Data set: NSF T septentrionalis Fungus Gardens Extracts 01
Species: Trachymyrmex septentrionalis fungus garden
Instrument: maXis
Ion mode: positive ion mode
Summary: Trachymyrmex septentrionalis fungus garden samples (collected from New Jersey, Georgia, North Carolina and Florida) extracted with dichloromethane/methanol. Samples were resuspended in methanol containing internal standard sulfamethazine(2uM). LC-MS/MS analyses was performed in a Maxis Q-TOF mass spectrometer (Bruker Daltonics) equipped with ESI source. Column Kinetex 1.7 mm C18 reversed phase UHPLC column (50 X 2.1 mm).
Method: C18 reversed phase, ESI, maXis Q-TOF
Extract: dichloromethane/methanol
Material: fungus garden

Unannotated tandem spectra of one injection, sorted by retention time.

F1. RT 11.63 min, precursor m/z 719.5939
197.1263 12
265.2744 15
279.1115 19
321.1752 12
355.0711 13
358.0599 11
378.3211 12
386.3472 12
404.3065 14
411.3808 18
434.3264 22
717.4128 18
717.5598 15
719.5897 100

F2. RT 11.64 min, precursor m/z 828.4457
213.0941 12
221.0849 23
224.0390 13
239.0882 18
240.0950 13
287.2395 14
299.0623 41
355.0735 78
373.0726 13
400.9890 12
418.9954 12
490.0482 15
826.4506 62
828.4534 100

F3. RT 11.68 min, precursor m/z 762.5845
240.1549 16
351.2127 18
504.4062 13
551.2607 15
606.4797 34
650.4803 14
651.4653 16
698.9955 15
705.5446 13
706.6269 100
707.6393 35
708.6747 12
760.6012 36
762.5857 69

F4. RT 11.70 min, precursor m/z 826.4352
235.2082 11
244.1098 10
462.0284 13
554.9985 8
589.1172 11
640.4867 11
645.1848 9
706.6392 9
790.6065 11
809.4590 10
823.6359 9
823.6948 12
824.6700 14
826.4429 100

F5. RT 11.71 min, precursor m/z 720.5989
230.2028 6
279.2263 6
293.1996 9
405.3041 8
406.3543 8
423.3640 10
463.3566 42
464.3522 10
465.3542 6
495.2820 6
653.5886 6
717.5789 13
718.5926 28
720.5957 100

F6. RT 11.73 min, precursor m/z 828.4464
217.1940 11
228.2031 13
235.2145 14
255.2095 14
319.1996 13
355.0801 13
359.0355 13
387.2561 11
615.1511 15
749.4834 18
789.5309 12
793.5389 18
826.4440 100
828.4561 82

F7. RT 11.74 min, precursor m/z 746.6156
195.0048 25
283.2780 15
351.2046 21
353.2473 14
429.3763 21
609.4922 15
742.5106 21
743.5440 27
743.5930 14
744.0334 14
744.5209 48
744.6131 15
744.6562 17
746.6183 100

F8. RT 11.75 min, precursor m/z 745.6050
203.1723 17
253.2159 16
317.2081 15
319.2326 25
335.2289 27
648.4985 16
676.5746 24
677.5895 17
742.5823 22
743.4493 34
743.5083 46
743.5598 29
743.6364 28
745.6031 100

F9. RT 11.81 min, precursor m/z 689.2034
221.0861 31
240.0992 32
343.0125 33
355.0701 45
356.0672 52
357.0665 51
359.0239 27
360.0270 47
361.0257 84
429.0878 56
430.0840 27
431.0832 100
432.0825 42
686.4371 23

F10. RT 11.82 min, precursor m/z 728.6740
219.1719 13
282.2804 58
283.3038 12
292.2988 16
294.3174 13
305.2154 16
310.3122 24
311.3130 14
675.6584 14
692.6602 13
711.6563 16
725.3997 37
725.6094 13
726.3997 100

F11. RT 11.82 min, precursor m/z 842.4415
231.1998 13
365.1353 14
420.0005 12
504.3619 19
554.8707 22
583.3817 12
610.4077 10
677.4794 12
775.5213 15
785.5623 13
821.2893 13
840.4090 25
840.4444 24
842.4380 100

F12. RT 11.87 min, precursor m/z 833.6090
184.0694 15
307.1534 15
423.2223 14
439.8689 17
767.7827 16
774.6036 14
802.5793 20
829.4633 26
830.4409 19
830.4814 21
831.2421 20
831.4341 31
831.6025 38
833.6039 100

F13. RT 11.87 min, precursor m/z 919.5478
275.1696 18
288.1648 24
362.1617 20
576.2193 18
577.2314 18
607.2537 24
608.2610 17
637.2864 18
695.4627 19
835.1970 21
843.5605 21
899.0533 21
916.5638 18
919.5557 100

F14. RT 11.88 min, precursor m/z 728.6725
270.2923 16
282.2757 32
301.2125 14
347.2523 13
437.3472 17
653.0125 14
685.4216 15
693.6539 19
710.6544 16
725.4037 17
725.6962 17
725.8104 17
726.0887 13
726.4042 100

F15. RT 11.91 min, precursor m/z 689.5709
211.2074 15
225.0409 15
279.1198 20
312.2060 13
341.0228 13
343.0011 18
629.5356 12
686.4227 29
686.4598 43
687.1295 25
687.4357 12
687.4897 26
687.5783 16
689.5609 100

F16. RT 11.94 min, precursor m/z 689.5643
259.1974 8
343.2033 10
359.0202 9
398.3720 11
431.1000 13
433.3301 14
629.5452 21
631.5438 9
686.4351 15
686.4607 14
687.4374 9
687.4865 23
687.5716 8
689.5703 100

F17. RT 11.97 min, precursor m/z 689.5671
271.2514 4
342.0162 4
357.0725 3
433.3283 23
434.3283 7
435.3340 3
585.5620 4
629.5463 13
630.5421 5
686.4277 5
686.6260 3
686.6728 3
687.4420 7
689.5684 100

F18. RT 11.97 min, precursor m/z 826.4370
175.1551 7
244.1202 19
249.0756 9
267.0859 20
268.0852 7
312.1888 8
325.1792 6
381.1599 6
673.0524 7
705.6672 8
781.5821 6
823.6029 6
824.4456 10
826.4344 100

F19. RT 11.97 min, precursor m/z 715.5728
293.2060 11
307.2592 13
333.7080 12
353.9492 11
433.1931 11
445.3434 10
543.4069 10
578.4750 10
603.4725 9
657.5228 10
712.3876 15
713.3992 17
713.5571 15
715.5681 100

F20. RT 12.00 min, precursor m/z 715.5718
236.1297 11
248.1680 10
262.1799 12
345.2704 9
433.3248 23
436.3326 12
598.5093 10
696.5645 11
712.3865 27
712.5593 16
713.3882 31
713.5490 12
713.6688 14
715.5690 100

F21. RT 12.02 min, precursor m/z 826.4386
231.0983 7
250.0175 7
267.0836 9
285.0955 8
567.4872 8
580.5472 6
646.6251 6
759.8176 6
761.5995 8
764.5116 7
782.4771 6
823.5738 9
823.6260 10
826.4422 100

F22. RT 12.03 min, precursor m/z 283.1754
195.1143 57
198.1258 69
210.8951 65
211.1356 60
212.8792 65
226.1174 100
228.1118 62
229.1964 67
232.1028 53
234.9003 59
238.1625 56
240.2819 64
241.2788 94
281.1669 56

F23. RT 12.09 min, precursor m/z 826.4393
206.0152 3
224.8774 3
241.1945 2
244.1074 2
246.1221 2
313.2719 3
466.3252 2
467.3840 3
491.4083 2
543.2062 2
761.6261 2
767.4771 7
812.5901 2
826.4396 100

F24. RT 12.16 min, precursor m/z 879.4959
282.9033 6
283.0208 19
286.9904 80
287.9993 6
304.9980 10
461.2141 10
622.3365 6
623.2596 6
841.4236 6
851.6840 7
874.8591 8
876.5160 7
877.4733 9
879.4885 100

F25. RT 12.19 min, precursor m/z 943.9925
249.1297 16
270.2809 21
284.9699 17
303.1040 18
332.0110 17
358.0548 16
426.1965 17
626.9835 17
682.3187 17
682.6401 100
683.6396 49
684.6389 32
926.6990 19
944.0024 18

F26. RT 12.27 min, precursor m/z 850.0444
280.9445 10
297.0562 13
299.2627 10
470.2955 10
475.5665 10
563.3433 10
589.5104 16
609.6656 12
618.0646 10
627.0161 10
628.6836 10
784.8436 10
808.0043 100
809.0216 10

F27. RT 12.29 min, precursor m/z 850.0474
418.7634 13
603.7756 18
604.4542 16
605.1255 15
627.3825 16
634.0563 13
651.6567 15
660.0468 22
672.5795 13
728.5789 14
808.0007 100
808.5172 15
808.9983 25
848.0416 13

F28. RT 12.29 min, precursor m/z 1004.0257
266.9119 16
280.2354 15
456.8089 20
560.7938 19
624.8019 19
673.0046 16
698.8681 18
717.9832 15
777.1345 15
778.4880 20
897.9633 17
942.9808 19
943.9946 100
944.9879 17

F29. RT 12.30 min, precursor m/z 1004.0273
230.8906 12
244.9224 12
320.9934 15
449.1624 15
498.3801 17
562.9518 13
628.1775 13
708.6359 16
796.2853 13
932.1472 18
943.9890 100
944.9913 44
946.0394 16
984.7682 15

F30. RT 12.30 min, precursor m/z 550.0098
220.0163 57
226.9972 69
287.9986 56
300.8698 68
338.7284 85
356.2190 56
357.7062 69
366.7247 56
421.9933 100
443.0058 62
453.8990 61
468.2871 65
492.8999 68
527.8873 87
